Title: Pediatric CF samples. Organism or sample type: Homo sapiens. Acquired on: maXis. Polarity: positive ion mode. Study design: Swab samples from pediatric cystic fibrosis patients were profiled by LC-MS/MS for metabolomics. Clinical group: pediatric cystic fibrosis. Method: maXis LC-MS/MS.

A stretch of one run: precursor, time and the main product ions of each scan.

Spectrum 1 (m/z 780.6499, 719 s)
- 255.2303 | 999
- 256.2350 | 271
- 298.2746 | 166
- 778.5969 | 156
- 777.5657 | 128
- 778.6437 | 120
- 522.3668 | 105
- 283.2634 | 103
- 177.1117 | 96
- 301.1833 | 95
- 249.1464 | 88
- 213.1595 | 78
- 379.2329 | 78
- 315.2831 | 74

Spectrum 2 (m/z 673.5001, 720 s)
- 673.5027 | 999
- 671.5221 | 541
- 283.2631 | 489
- 263.1250 | 406
- 671.4846 | 349
- 387.2464 | 266
- 385.2355 | 243
- 281.1372 | 238
- 389.2328 | 226
- 359.2168 | 217
- 670.5074 | 206
- 361.2283 | 205
- 307.2647 | 195
- 333.1709 | 190

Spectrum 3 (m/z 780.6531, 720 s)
- 255.2317 | 999
- 283.2632 | 158
- 778.5978 | 155
- 777.5820 | 132
- 780.6566 | 126
- 141.0901 | 106
- 256.2336 | 98
- 175.1078 | 81
- 195.1275 | 70
- 729.5719 | 68
- 173.1335 | 60
- 777.5334 | 56
- 333.2034 | 54
- 297.2697 | 53

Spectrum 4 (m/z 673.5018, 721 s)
- 673.5063 | 999
- 283.2625 | 836
- 389.2299 | 739
- 671.4903 | 390
- 359.2148 | 385
- 385.2289 | 326
- 386.2361 | 310
- 361.2260 | 226
- 563.3928 | 206
- 307.2665 | 192
- 111.0823 | 171
- 195.1203 | 171
- 602.5084 | 165
- 326.2756 | 164

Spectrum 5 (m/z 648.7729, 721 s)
- 337.1044 | 999
- 648.7655 | 141
- 338.1075 | 134
- 447.2921 | 71
- 283.2609 | 60
- 157.1015 | 59
- 621.4172 | 46
- 438.2983 | 46
- 233.1734 | 45
- 186.1224 | 41
- 331.2065 | 41
- 505.3262 | 41
- 563.3737 | 39
- 622.4216 | 37

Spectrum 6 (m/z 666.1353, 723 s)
- 663.5513 | 999
- 664.5533 | 555
- 365.1418 | 399
- 117.0904 | 278
- 293.1729 | 215
- 505.3362 | 213
- 511.4066 | 212
- 216.9243 | 170
- 175.1335 | 157
- 233.1716 | 147
- 387.2318 | 146
- 325.1905 | 142
- 561.3646 | 137
- 622.4213 | 135

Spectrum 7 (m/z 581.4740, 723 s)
- 581.4684 | 999
- 579.4979 | 146
- 263.2546 | 139
- 133.1016 | 118
- 81.0707 | 106
- 262.2510 | 97
- 301.1716 | 94
- 365.1467 | 86
- 107.0879 | 84
- 296.2957 | 82
- 135.1197 | 75
- 133.0760 | 75
- 135.0774 | 74
- 263.9619 | 74

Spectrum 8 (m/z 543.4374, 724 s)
- 259.1655 | 999
- 543.4371 | 297
- 283.2622 | 123
- 202.0918 | 107
- 158.9556 | 95
- 200.9561 | 83
- 284.2681 | 78
- 201.0877 | 77
- 541.4140 | 73
- 337.0998 | 68
- 109.0629 | 67
- 131.1654 | 62
- 258.3072 | 60
- 261.1429 | 59

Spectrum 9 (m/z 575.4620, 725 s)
- 235.1260 | 999
- 337.1043 | 571
- 227.2007 | 516
- 223.1286 | 207
- 261.1113 | 166
- 573.4481 | 153
- 289.1785 | 123
- 261.1429 | 111
- 262.1089 | 97
- 233.0775 | 92
- 87.9753 | 87
- 515.4593 | 86
- 269.2528 | 83
- 228.2057 | 82

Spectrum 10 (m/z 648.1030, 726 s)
- 337.1025 | 999
- 645.5071 | 111
- 648.1078 | 97
- 447.2931 | 79
- 338.1015 | 69
- 283.2611 | 59
- 186.1304 | 42
- 273.1815 | 38
- 496.3370 | 38
- 233.1785 | 38
- 215.1631 | 37
- 506.3342 | 34
- 503.3223 | 34
- 389.2495 | 33

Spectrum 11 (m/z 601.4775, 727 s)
- 261.1455 | 999
- 601.4826 | 279
- 262.1505 | 258
- 599.4727 | 188
- 283.2561 | 125
- 287.1340 | 123
- 345.2340 | 101
- 226.0850 | 99
- 149.0992 | 94
- 303.1879 | 91
- 165.0524 | 89
- 187.1439 | 88
- 343.2313 | 78
- 379.3569 | 77

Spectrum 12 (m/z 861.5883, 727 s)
- 792.5944 | 999
- 793.5956 | 452
- 794.5963 | 271
- 859.6091 | 167
- 859.6808 | 152
- 737.4971 | 141
- 226.9522 | 131
- 117.0906 | 115
- 857.5602 | 114
- 551.4368 | 113
- 679.4711 | 111
- 547.4146 | 106
- 438.7852 | 106
- 456.8134 | 96

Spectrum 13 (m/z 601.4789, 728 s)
- 261.1453 | 999
- 601.4721 | 402
- 262.1473 | 236
- 283.2598 | 174
- 365.1337 | 154
- 599.4614 | 142
- 289.1721 | 132
- 233.2232 | 117
- 139.0820 | 103
- 264.1540 | 90
- 210.1538 | 89
- 311.2928 | 80
- 192.1107 | 77
- 515.3763 | 75

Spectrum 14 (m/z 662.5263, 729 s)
- 175.1327 | 999
- 309.2785 | 978
- 563.3737 | 768
- 117.0893 | 763
- 311.2953 | 645
- 310.2815 | 615
- 447.2924 | 540
- 233.1740 | 520
- 621.4180 | 483
- 291.2162 | 415
- 273.1801 | 409
- 659.4913 | 386
- 115.0745 | 374
- 659.5293 | 353

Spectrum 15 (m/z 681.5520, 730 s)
- 365.1337 | 999
- 337.1028 | 589
- 366.1377 | 263
- 681.5592 | 249
- 679.5569 | 141
- 397.2722 | 106
- 338.1040 | 101
- 367.1401 | 95
- 283.2607 | 79
- 345.2437 | 44
- 398.2693 | 41
- 207.1403 | 37
- 133.0987 | 36
- 284.2653 | 33

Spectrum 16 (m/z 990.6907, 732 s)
- 987.6992 | 999
- 990.6998 | 950
- 988.2129 | 667
- 175.1328 | 581
- 988.7060 | 367
- 987.2057 | 341
- 233.1732 | 336
- 679.4554 | 257
- 273.1862 | 188
- 117.0895 | 172
- 447.2897 | 170
- 986.7294 | 154
- 853.5828 | 142
- 302.7145 | 140

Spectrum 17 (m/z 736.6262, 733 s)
- 255.2303 | 999
- 256.2319 | 325
- 283.2607 | 172
- 736.6238 | 154
- 453.2959 | 142
- 297.2754 | 91
- 733.6208 | 82
- 563.3637 | 82
- 453.2623 | 80
- 667.4571 | 76
- 157.1212 | 69
- 409.2634 | 64
- 505.3234 | 64
- 215.1683 | 62

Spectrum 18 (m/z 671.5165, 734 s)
- 387.2466 | 999
- 671.5195 | 571
- 667.7869 | 304
- 388.2545 | 204
- 668.4454 | 174
- 668.1237 | 169
- 389.2307 | 146
- 385.2379 | 140
- 263.1277 | 126
- 309.2786 | 125
- 293.1698 | 118
- 669.4922 | 112
- 281.1335 | 104
- 668.5672 | 101

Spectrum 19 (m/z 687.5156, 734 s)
- 687.5146 | 999
- 403.2448 | 821
- 685.5360 | 364
- 685.5098 | 350
- 404.2469 | 345
- 401.2242 | 238
- 297.2802 | 198
- 377.2312 | 189
- 283.2672 | 154
- 667.4584 | 148
- 684.5364 | 125
- 684.5029 | 121
- 345.2069 | 116
- 233.1472 | 115

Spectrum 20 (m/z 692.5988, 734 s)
- 255.2298 | 999
- 283.2605 | 409
- 256.2316 | 271
- 297.2776 | 187
- 689.5117 | 140
- 692.5886 | 125
- 153.0897 | 117
- 690.5311 | 116
- 383.2139 | 108
- 381.2046 | 106
- 667.8005 | 89
- 439.3178 | 89
- 689.5883 | 85
- 309.2748 | 78

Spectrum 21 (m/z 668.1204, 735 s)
- 668.1171 | 999
- 505.3320 | 824
- 447.2920 | 670
- 621.4174 | 612
- 438.2903 | 505
- 563.3740 | 500
- 409.2660 | 467
- 175.1319 | 464
- 389.2515 | 462
- 467.3071 | 429
- 233.1741 | 357
- 117.0917 | 355
- 665.5704 | 279
- 380.2419 | 277

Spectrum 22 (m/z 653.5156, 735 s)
- 337.1029 | 999
- 338.1079 | 181
- 369.2390 | 134
- 651.5513 | 64
- 339.1078 | 37
- 651.5082 | 32

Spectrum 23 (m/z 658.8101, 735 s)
- 309.2778 | 999
- 311.2898 | 500
- 233.1741 | 330
- 310.2792 | 301
- 157.1244 | 265
- 656.4946 | 256
- 117.0902 | 193
- 115.0765 | 182
- 367.2758 | 177
- 541.4091 | 158
- 175.1326 | 151
- 291.2105 | 138
- 251.1836 | 132
- 283.2685 | 129

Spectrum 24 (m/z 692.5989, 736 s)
- 255.2290 | 999
- 256.2347 | 232
- 283.2607 | 191
- 383.2211 | 148
- 689.5343 | 147
- 668.1152 | 141
- 411.2404 | 97
- 437.3467 | 96
- 405.2511 | 89
- 121.1005 | 89
- 667.7838 | 84
- 284.2663 | 83
- 690.5475 | 83
- 311.2938 | 73

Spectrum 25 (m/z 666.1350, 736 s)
- 447.2927 | 999
- 233.1754 | 810
- 117.0907 | 779
- 175.1345 | 746
- 505.3332 | 699
- 563.3763 | 667
- 663.5529 | 653
- 621.4163 | 630
- 389.2459 | 443
- 186.1219 | 427
- 664.5610 | 376
- 438.2881 | 352
- 157.1207 | 348
- 215.1401 | 337

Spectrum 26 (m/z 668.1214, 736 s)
- 668.1240 | 999
- 621.4211 | 741
- 447.2947 | 619
- 233.1742 | 613
- 665.5625 | 609
- 389.2477 | 603
- 505.3356 | 601
- 186.1225 | 543
- 175.1309 | 429
- 506.3364 | 390
- 380.2521 | 382
- 563.3678 | 366
- 215.1421 | 350
- 438.2838 | 309

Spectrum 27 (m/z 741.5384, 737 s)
- 175.1327 | 999
- 739.5756 | 847
- 505.3262 | 828
- 233.1763 | 706
- 256.2338 | 623
- 738.5624 | 567
- 331.2217 | 547
- 273.1842 | 540
- 737.6095 | 525
- 255.2277 | 522
- 291.2136 | 511
- 737.4987 | 491
- 563.3724 | 474
- 467.3036 | 468

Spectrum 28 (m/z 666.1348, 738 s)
- 233.1737 | 999
- 447.2954 | 967
- 175.1317 | 879
- 505.3366 | 811
- 389.2513 | 798
- 621.4196 | 788
- 117.0897 | 688
- 563.3766 | 682
- 663.5518 | 527
- 186.1230 | 384
- 215.1433 | 365
- 664.5583 | 364
- 438.7885 | 359
- 380.2470 | 350

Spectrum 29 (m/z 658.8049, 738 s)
- 309.2766 | 999
- 233.1738 | 306
- 115.0748 | 227
- 137.1065 | 212
- 311.2942 | 199
- 656.5389 | 186
- 505.3305 | 162
- 283.2636 | 158
- 175.1332 | 157
- 409.2626 | 126
- 447.2904 | 120
- 309.2238 | 110
- 467.3066 | 98
- 310.2795 | 94

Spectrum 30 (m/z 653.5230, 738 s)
- 337.1039 | 999
- 653.5300 | 233
- 338.1059 | 175
- 651.5491 | 98
- 369.2378 | 63

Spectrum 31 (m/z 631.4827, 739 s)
- 283.2617 | 999
- 319.1887 | 679
- 631.4758 | 557
- 345.2360 | 358
- 629.5199 | 313
- 233.0739 | 294
- 320.1912 | 280
- 317.1734 | 246
- 629.4709 | 205
- 355.2869 | 194
- 347.2219 | 160
- 337.0998 | 127
- 523.4761 | 124
- 163.1455 | 111

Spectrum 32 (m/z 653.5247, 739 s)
- 337.1044 | 999
- 338.1087 | 131
- 653.5286 | 130
- 369.2384 | 119
- 651.5513 | 71
- 370.2422 | 31

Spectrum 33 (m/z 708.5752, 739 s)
- 365.1345 | 999
- 366.1371 | 450
- 361.2341 | 199
- 135.0788 | 106
- 167.1088 | 105
- 267.1605 | 105
- 362.2345 | 81
- 367.1407 | 81
- 667.4435 | 76
- 237.1445 | 73
- 337.1013 | 60
- 453.3045 | 54
- 104.1211 | 54
- 209.1192 | 51

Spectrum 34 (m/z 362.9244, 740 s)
- 163.0755 | 999
- 105.0334 | 549
- 158.9602 | 265
- 106.0362 | 247
- 243.0992 | 247
- 361.1478 | 111
- 131.0608 | 96
- 90.9919 | 87
- 261.1053 | 85
- 361.2351 | 83

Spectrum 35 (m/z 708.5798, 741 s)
- 365.1350 | 999
- 366.1388 | 315
- 297.1701 | 190
- 279.1627 | 126
- 209.1135 | 111
- 361.2382 | 106
- 311.2924 | 69
- 223.1265 | 67
- 706.5301 | 59
- 267.1530 | 57
- 705.5492 | 57
- 183.1022 | 54
- 399.2166 | 53
- 706.6163 | 49

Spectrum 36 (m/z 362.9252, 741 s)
- 163.0737 | 999
- 105.0338 | 603
- 243.1001 | 458
- 164.0775 | 394
- 106.0369 | 344
- 148.0188 | 129
- 90.9743 | 126
- 361.2274 | 100
- 309.2072 | 80

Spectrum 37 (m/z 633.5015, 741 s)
- 283.2621 | 999
- 319.1870 | 482
- 631.4780 | 409
- 633.4940 | 306
- 233.0780 | 264
- 630.5102 | 239
- 284.2695 | 175
- 226.9517 | 137
- 523.4717 | 134
- 378.2698 | 130
- 318.1745 | 129
- 211.2076 | 129
- 379.2559 | 116
- 285.2648 | 114

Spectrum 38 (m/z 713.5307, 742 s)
- 401.2281 | 999
- 713.5398 | 724
- 402.2348 | 216
- 309.2784 | 152
- 711.5786 | 133
- 403.2395 | 129
- 613.4865 | 93
- 233.1120 | 76
- 399.2155 | 71
- 201.1284 | 67
- 159.1145 | 65
- 117.0906 | 63
- 626.5076 | 62
- 327.2223 | 61

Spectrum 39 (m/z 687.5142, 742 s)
- 687.5123 | 999
- 403.2445 | 993
- 667.4509 | 382
- 667.7784 | 311
- 668.1209 | 259
- 401.2249 | 247
- 685.5007 | 207
- 404.2446 | 195
- 685.5438 | 192
- 255.2250 | 153
- 265.2642 | 145
- 666.6407 | 133
- 684.5052 | 133
- 316.2437 | 114

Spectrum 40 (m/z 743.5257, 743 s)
- 741.5779 | 999
- 447.2919 | 202
- 621.4085 | 174
- 505.3344 | 133
- 175.1330 | 118
- 233.1763 | 117
- 215.1411 | 108
- 740.5759 | 102
- 99.0797 | 102
- 679.4532 | 101
- 397.3830 | 86
- 255.1547 | 84
- 307.2604 | 83
- 675.5145 | 83

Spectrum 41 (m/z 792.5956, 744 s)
- 792.5922 | 999
- 790.5886 | 215
- 311.2991 | 183
- 389.2507 | 164
- 635.5056 | 153
- 126.1206 | 145
- 226.9476 | 141
- 789.6157 | 139
- 790.5511 | 134
- 790.6298 | 118
- 233.1745 | 116
- 723.6286 | 111
- 171.1143 | 110
- 157.1187 | 106

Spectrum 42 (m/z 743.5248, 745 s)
- 741.5783 | 999
- 233.1707 | 308
- 740.5930 | 247
- 679.4695 | 201
- 307.2705 | 155
- 447.2929 | 143
- 157.1249 | 134
- 226.9503 | 132
- 175.1366 | 128
- 117.0871 | 123
- 397.3774 | 119
- 255.1553 | 116
- 438.2934 | 107
- 412.3567 | 97

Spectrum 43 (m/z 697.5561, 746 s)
- 697.5557 | 999
- 255.2331 | 103
- 695.5471 | 101
- 560.4999 | 78
- 387.2450 | 75
- 383.2210 | 72
- 387.2166 | 59
- 385.2327 | 55
- 256.2291 | 53
- 627.4434 | 46
- 193.1166 | 43
- 561.5074 | 43
- 411.2549 | 38
- 441.2888 | 37

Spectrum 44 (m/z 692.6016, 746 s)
- 255.2304 | 999
- 283.2618 | 131
- 256.2330 | 119
- 667.7957 | 81
- 383.2172 | 49
- 187.1514 | 42
- 689.5134 | 39
- 153.0903 | 39
- 297.2716 | 38
- 690.5788 | 36
- 379.2439 | 33

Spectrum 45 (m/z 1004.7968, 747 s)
- 309.2794 | 999
- 1004.8035 | 279
- 233.1785 | 135
- 1001.7172 | 132
- 310.2775 | 127
- 226.9505 | 100
- 115.0742 | 86
- 1002.7409 | 86
- 333.2735 | 80
- 784.5765 | 80
- 580.4097 | 77
- 205.1178 | 76
- 226.9703 | 76
- 395.0824 | 72

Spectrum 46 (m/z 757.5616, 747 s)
- 262.2523 | 999
- 757.5570 | 523
- 755.5729 | 511
- 175.1303 | 267
- 117.0890 | 265
- 371.2345 | 237
- 471.2993 | 226
- 397.3810 | 196
- 753.5694 | 190
- 447.2880 | 183
- 737.4989 | 173
- 473.2830 | 164
- 575.5588 | 162
- 505.3324 | 153

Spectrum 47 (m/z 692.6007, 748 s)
- 255.2299 | 999
- 256.2350 | 225
- 283.2594 | 103
- 690.5477 | 89
- 668.1160 | 67
- 667.4494 | 52
- 404.2502 | 33
- 471.3902 | 32
- 667.7789 | 31

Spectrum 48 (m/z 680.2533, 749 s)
- 365.1341 | 999
- 337.1021 | 527
- 366.1378 | 202
- 338.1067 | 125
- 395.2519 | 59
- 115.0758 | 31
- 367.2154 | 31

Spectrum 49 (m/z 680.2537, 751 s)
- 365.1350 | 999
- 337.1033 | 438
- 366.1374 | 195
- 338.1059 | 129
- 551.3259 | 73

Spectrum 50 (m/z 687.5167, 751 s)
- 685.4313 | 999
- 687.5133 | 698
- 403.2466 | 361
- 685.5402 | 227
- 375.2534 | 184
- 471.3778 | 156
- 373.2472 | 152
- 255.2383 | 149
- 283.2676 | 141
- 252.2704 | 137
- 216.1496 | 133
- 684.6395 | 133
- 666.6460 | 130
- 405.2462 | 126

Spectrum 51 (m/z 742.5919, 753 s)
- 742.5880 | 999
- 739.5909 | 376
- 307.2573 | 343
- 740.6042 | 311
- 226.9552 | 293
- 233.1769 | 289
- 740.5629 | 231
- 739.4975 | 198
- 117.0861 | 178
- 621.4200 | 170
- 401.2346 | 163
- 157.1236 | 161
- 175.1323 | 156
- 438.3027 | 149

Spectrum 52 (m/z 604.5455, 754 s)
- 255.2306 | 999
- 365.1362 | 257
- 261.1141 | 138
- 283.2695 | 104
- 565.3854 | 100
- 309.2697 | 98
- 151.0927 | 92
- 602.4796 | 89
- 133.0954 | 77
- 162.1316 | 73
- 366.1372 | 69
- 210.9794 | 66
- 150.1344 | 64
- 289.1777 | 63

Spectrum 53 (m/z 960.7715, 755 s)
- 309.2766 | 999
- 310.2840 | 411
- 960.7738 | 405
- 311.2891 | 145
- 353.3067 | 142
- 123.0824 | 96
- 957.7574 | 90
- 514.3494 | 83
- 149.1300 | 81
- 283.1477 | 78
- 417.2766 | 75
- 262.1097 | 70
- 797.5829 | 68
- 304.2615 | 67

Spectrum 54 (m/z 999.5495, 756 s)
- 337.1032 | 999
- 338.1082 | 239
- 685.4304 | 117
- 686.4404 | 63

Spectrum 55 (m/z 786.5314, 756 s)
- 124.0861 | 999
- 783.5744 | 92
- 784.6108 | 84
- 307.2557 | 69
- 445.2305 | 68
- 784.5742 | 63
- 309.2824 | 55
- 389.1590 | 55
- 127.0749 | 45
- 764.5211 | 45
- 125.0841 | 45
- 280.2578 | 43
- 627.4993 | 41
- 335.2919 | 40

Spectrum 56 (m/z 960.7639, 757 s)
- 309.2772 | 999
- 310.2825 | 365
- 960.7519 | 203
- 226.9463 | 100
- 958.7077 | 58
- 141.0898 | 55
- 301.1714 | 50
- 353.3112 | 48
- 158.9624 | 47
- 896.6910 | 47
- 365.1428 | 46
- 957.6661 | 46
- 956.6652 | 40
- 177.1497 | 40

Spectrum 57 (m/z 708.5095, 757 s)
- 365.1350 | 999
- 607.3905 | 765
- 551.3268 | 712
- 495.2619 | 673
- 663.4511 | 577
- 608.3936 | 248
- 366.1336 | 222
- 664.4548 | 168
- 552.3392 | 137
- 705.5505 | 118
- 665.4613 | 108
- 496.2701 | 94
- 279.1631 | 92
- 609.4078 | 86

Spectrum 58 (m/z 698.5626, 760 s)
- 698.5572 | 999
- 696.5793 | 685
- 695.5715 | 438
- 307.2589 | 337
- 389.2304 | 332
- 560.4846 | 186
- 283.2571 | 175
- 403.2612 | 174
- 631.4605 | 174
- 696.5204 | 174
- 147.0121 | 164
- 308.2682 | 159
- 226.9443 | 150
- 411.2854 | 148

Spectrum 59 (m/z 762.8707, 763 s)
- 233.1742 | 999
- 175.1329 | 769
- 447.2943 | 561
- 409.2722 | 494
- 117.0889 | 485
- 563.3795 | 454
- 621.4180 | 453
- 496.3315 | 444
- 737.4982 | 419
- 679.4556 | 417
- 505.3320 | 416
- 157.1222 | 399
- 438.2821 | 377
- 273.1843 | 364

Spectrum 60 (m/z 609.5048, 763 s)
- 609.5046 | 999
- 607.5276 | 127
- 337.1005 | 75
- 120.0898 | 46
- 256.2399 | 45
- 212.2106 | 44
- 200.9508 | 40
- 226.9504 | 39
- 255.2330 | 38
- 142.1322 | 36
- 169.1593 | 34
- 223.1329 | 32
- 607.4708 | 32
- 551.4572 | 29

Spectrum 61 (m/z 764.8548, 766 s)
- 764.8599 | 999
- 175.1302 | 620
- 117.0916 | 438
- 679.4629 | 430
- 233.1716 | 416
- 621.4175 | 395
- 737.5067 | 384
- 447.2934 | 380
- 157.1217 | 371
- 563.3783 | 359
- 505.3314 | 327
- 525.8446 | 306
- 506.3356 | 300
- 247.8274 | 295

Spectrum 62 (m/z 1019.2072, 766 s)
- 1019.1981 | 999
- 1016.7313 | 748
- 1016.2337 | 574
- 1017.2341 | 352
- 115.0762 | 309
- 737.4914 | 239
- 186.1236 | 210
- 853.5777 | 167
- 1015.7573 | 153
- 291.2127 | 149
- 563.3759 | 149
- 389.2579 | 144
- 681.4667 | 139
- 117.0893 | 137

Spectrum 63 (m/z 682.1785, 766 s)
- 365.1339 | 999
- 337.1028 | 353
- 663.4522 | 325
- 366.1368 | 315
- 607.3871 | 191
- 175.1324 | 175
- 664.4555 | 140
- 233.1746 | 139
- 117.0898 | 111
- 447.2912 | 109
- 338.1066 | 89
- 608.3902 | 87
- 679.5447 | 75
- 157.1202 | 74

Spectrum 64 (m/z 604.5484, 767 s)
- 255.2311 | 999
- 256.2346 | 259
- 291.1912 | 164
- 317.2120 | 150
- 365.1310 | 111
- 283.2579 | 98
- 261.1430 | 54
- 438.2662 | 45
- 105.0954 | 44
- 85.0978 | 43
- 261.1169 | 43
- 163.0785 | 42
- 262.1475 | 37
- 257.2390 | 36

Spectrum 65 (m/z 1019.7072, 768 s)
- 1016.2227 | 999
- 1017.2286 | 901
- 1016.7332 | 843
- 1017.7366 | 629
- 1019.7039 | 504
- 331.7284 | 431
- 175.1281 | 243
- 1015.7415 | 210
- 389.7612 | 205
- 621.4117 | 199
- 117.0901 | 193
- 796.5421 | 193
- 291.2224 | 190
- 1008.7046 | 178

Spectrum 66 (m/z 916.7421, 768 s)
- 309.2781 | 999
- 310.2812 | 245
- 913.6776 | 158
- 461.2802 | 91
- 914.6987 | 66
- 226.9538 | 63
- 365.1428 | 60
- 914.6421 | 58
- 311.2849 | 56
- 354.3170 | 56
- 912.7209 | 56
- 232.9067 | 53
- 158.9642 | 51
- 375.2427 | 51

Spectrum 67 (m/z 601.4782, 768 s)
- 255.2304 | 999
- 261.1445 | 220
- 283.2604 | 170
- 601.4861 | 157
- 317.2080 | 152
- 233.0755 | 89
- 365.1337 | 88
- 291.1858 | 82
- 309.2752 | 68
- 339.3199 | 61
- 256.2239 | 55
- 263.1308 | 55
- 311.2925 | 55
- 289.1725 | 53

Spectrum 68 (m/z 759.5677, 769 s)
- 233.1740 | 999
- 175.1329 | 902
- 157.1220 | 549
- 505.3375 | 499
- 679.4587 | 333
- 447.2944 | 329
- 117.0902 | 322
- 563.3749 | 321
- 757.5676 | 303
- 621.4128 | 302
- 389.2448 | 282
- 291.2151 | 277
- 186.1217 | 260
- 737.4991 | 256

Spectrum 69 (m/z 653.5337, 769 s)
- 337.1028 | 999
- 653.5301 | 263
- 338.1072 | 189
- 651.5599 | 84
- 183.1014 | 82
- 317.1702 | 68
- 255.2294 | 52
- 213.1111 | 47
- 339.1089 | 34
- 195.0956 | 32
- 371.2516 | 30

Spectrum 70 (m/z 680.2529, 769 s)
- 365.1339 | 999
- 337.1038 | 412
- 366.1378 | 237
- 551.3235 | 217
- 607.3895 | 153
- 495.2627 | 145
- 447.2912 | 96
- 117.0917 | 87
- 338.1047 | 86
- 663.4542 | 82
- 563.3737 | 82
- 621.4147 | 77
- 233.1754 | 69
- 367.1367 | 55

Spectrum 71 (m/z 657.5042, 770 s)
- 317.1692 | 999
- 657.4982 | 361
- 654.5347 | 259
- 655.5340 | 78
- 318.1729 | 62
- 307.2633 | 55
- 216.9225 | 50
- 655.5804 | 44
- 345.1980 | 40
- 375.2509 | 39
- 309.2832 | 34
- 151.1109 | 32
- 653.5319 | 31
- 145.1017 | 30

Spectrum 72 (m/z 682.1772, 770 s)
- 365.1346 | 999
- 337.1031 | 535
- 366.1372 | 349
- 233.1738 | 160
- 175.1333 | 148
- 679.4605 | 131
- 663.4493 | 122
- 621.4164 | 116
- 338.1063 | 114
- 117.0917 | 112
- 389.2505 | 107
- 447.2927 | 107
- 664.4550 | 103
- 607.3896 | 98

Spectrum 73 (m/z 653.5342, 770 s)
- 337.1032 | 999
- 653.5293 | 387
- 338.1065 | 240
- 317.1727 | 123
- 183.1017 | 50
- 195.1016 | 50
- 307.2611 | 46
- 651.5031 | 37
- 295.1861 | 34
- 95.0861 | 32

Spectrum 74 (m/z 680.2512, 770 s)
- 365.1342 | 999
- 337.1027 | 519
- 366.1397 | 243
- 505.3330 | 138
- 338.1094 | 113
- 551.3298 | 97
- 607.3864 | 97
- 233.1751 | 89
- 563.3715 | 59
- 552.3274 | 53
- 157.1210 | 53
- 117.0904 | 51
- 608.3991 | 51
- 447.2847 | 48

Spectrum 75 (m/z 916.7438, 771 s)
- 309.2763 | 999
- 310.2791 | 297
- 916.7342 | 211
- 914.6654 | 104
- 913.6694 | 71
- 311.2875 | 59
- 226.9507 | 58
- 914.7378 | 56
- 913.7343 | 50
- 227.1605 | 45
- 681.5352 | 37
- 397.3309 | 34
- 319.1839 | 34

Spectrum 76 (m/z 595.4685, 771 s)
- 593.5093 | 999
- 283.1667 | 614
- 595.4710 | 334
- 593.4572 | 141
- 311.1979 | 139
- 285.1732 | 118
- 221.1508 | 112
- 163.1511 | 105
- 109.1000 | 81
- 226.9539 | 77
- 593.6028 | 76
- 106.0739 | 73
- 117.0684 | 70
- 95.0852 | 65

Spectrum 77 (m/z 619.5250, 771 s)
- 619.5236 | 999
- 311.2929 | 375
- 304.1971 | 218
- 312.2929 | 204
- 149.1269 | 87
- 305.1700 | 87
- 334.3036 | 85
- 347.2473 | 81
- 309.2703 | 79
- 617.4998 | 79
- 617.4521 | 68
- 550.5107 | 67
- 277.1475 | 66
- 339.2585 | 66

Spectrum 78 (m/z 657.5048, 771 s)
- 317.1733 | 999
- 657.5051 | 413
- 318.1744 | 258
- 654.5303 | 247
- 655.5284 | 115
- 653.5199 | 79
- 375.2506 | 63
- 226.9482 | 53
- 371.2621 | 52
- 311.2863 | 48
- 307.2687 | 45
- 345.2026 | 44
- 315.1608 | 39
- 319.1809 | 33

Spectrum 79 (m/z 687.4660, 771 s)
- 687.4663 | 999
- 685.4335 | 925
- 679.4543 | 433
- 409.2675 | 374
- 563.3788 | 366
- 505.3353 | 346
- 447.2958 | 344
- 157.1197 | 342
- 389.2473 | 338
- 685.5414 | 337
- 438.2835 | 308
- 175.1323 | 292
- 117.0892 | 289
- 233.1733 | 269

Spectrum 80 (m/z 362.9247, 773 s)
- 163.0758 | 999
- 105.0329 | 586
- 90.9794 | 465
- 243.1035 | 131
- 243.1354 | 122
- 158.9610 | 119
- 165.0801 | 118
- 106.0375 | 115
- 163.1467 | 114
- 164.0772 | 109
- 232.1166 | 107
- 221.1226 | 102
- 235.0677 | 92
- 103.0749 | 82

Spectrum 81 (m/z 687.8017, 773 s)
- 685.4362 | 999
- 687.8032 | 794
- 389.2491 | 772
- 438.2831 | 767
- 563.3744 | 729
- 447.2968 | 727
- 679.4619 | 703
- 186.1236 | 629
- 496.3315 | 576
- 505.3309 | 542
- 680.4594 | 533
- 409.2680 | 529
- 621.4266 | 529
- 467.3076 | 483

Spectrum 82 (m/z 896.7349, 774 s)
- 896.7364 | 999
- 893.7121 | 273
- 894.6865 | 229
- 893.6531 | 222
- 226.9562 | 210
- 365.1357 | 172
- 283.2632 | 163
- 494.3747 | 99
- 175.1371 | 96
- 746.0265 | 93
- 894.6288 | 93
- 117.0940 | 87
- 838.9649 | 86
- 149.1016 | 83

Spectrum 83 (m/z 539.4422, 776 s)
- 227.1379 | 999
- 539.4437 | 512
- 228.1443 | 200
- 282.2736 | 78
- 81.0700 | 72
- 256.2775 | 56
- 133.0636 | 55
- 265.2775 | 54
- 227.2819 | 53
- 323.0946 | 47
- 311.3029 | 47
- 279.2194 | 44
- 226.0961 | 44
- 285.1142 | 38

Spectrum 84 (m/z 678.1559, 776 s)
- 365.1345 | 999
- 337.1033 | 503
- 366.1385 | 214
- 338.1041 | 107
- 233.1735 | 88
- 226.9491 | 41
- 505.3302 | 38
- 663.4604 | 37
- 157.1203 | 37
- 675.5112 | 36
- 367.1368 | 33

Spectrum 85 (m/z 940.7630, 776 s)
- 283.2632 | 999
- 940.7592 | 545
- 284.2649 | 184
- 226.9490 | 158
- 938.7274 | 105
- 937.7099 | 101
- 937.6781 | 96
- 938.6714 | 94
- 413.3856 | 87
- 327.2887 | 84
- 309.2724 | 79
- 176.1161 | 75
- 273.1411 | 71
- 311.2994 | 71

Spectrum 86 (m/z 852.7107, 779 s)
- 283.2618 | 999
- 852.7110 | 239
- 337.1066 | 175
- 850.6956 | 152
- 848.6869 | 106
- 195.1371 | 97
- 135.1176 | 94
- 539.4512 | 82
- 158.9626 | 79
- 284.2699 | 70
- 108.0899 | 66
- 261.1826 | 62
- 367.1444 | 62
- 541.3909 | 62

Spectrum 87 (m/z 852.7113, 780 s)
- 283.2607 | 999
- 852.7039 | 210
- 327.2788 | 134
- 284.2683 | 97
- 565.4452 | 90
- 175.1309 | 88
- 848.6501 | 86
- 177.1160 | 86
- 311.2041 | 80
- 337.1019 | 77
- 237.1618 | 71
- 137.1029 | 70
- 511.3207 | 69
- 540.4495 | 68

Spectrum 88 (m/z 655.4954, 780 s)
- 338.1059 | 999
- 337.1009 | 929
- 317.1701 | 503
- 653.5255 | 440
- 499.4112 | 347
- 307.2641 | 218
- 371.2552 | 214
- 339.1165 | 184
- 655.4938 | 172
- 318.1789 | 168
- 365.1380 | 155
- 652.5660 | 149
- 111.0784 | 137
- 195.1011 | 135

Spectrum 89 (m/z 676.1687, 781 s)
- 365.1336 | 999
- 337.1031 | 574
- 117.0905 | 130
- 338.1071 | 87
- 175.1299 | 86
- 366.1351 | 84
- 674.5400 | 82
- 673.5372 | 72
- 447.2902 | 54
- 233.1769 | 47
- 505.3300 | 45
- 159.1034 | 43
- 361.2397 | 40
- 389.2469 | 38

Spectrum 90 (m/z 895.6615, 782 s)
- 283.2623 | 999
- 157.1234 | 107
- 175.1443 | 99
- 284.2807 | 98
- 891.7205 | 87
- 893.7492 | 81
- 891.6490 | 75
- 145.1021 | 73
- 893.6539 | 71
- 439.3696 | 70
- 107.0730 | 69
- 511.3989 | 65
- 233.1750 | 63
- 389.2471 | 63

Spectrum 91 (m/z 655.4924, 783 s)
- 337.1041 | 999
- 338.1073 | 849
- 499.4109 | 502
- 307.2619 | 470
- 339.1062 | 465
- 653.5323 | 418
- 317.1731 | 394
- 371.2530 | 297
- 369.2409 | 154
- 370.2481 | 130
- 95.0880 | 124
- 652.5380 | 120
- 169.1211 | 118
- 652.5638 | 113
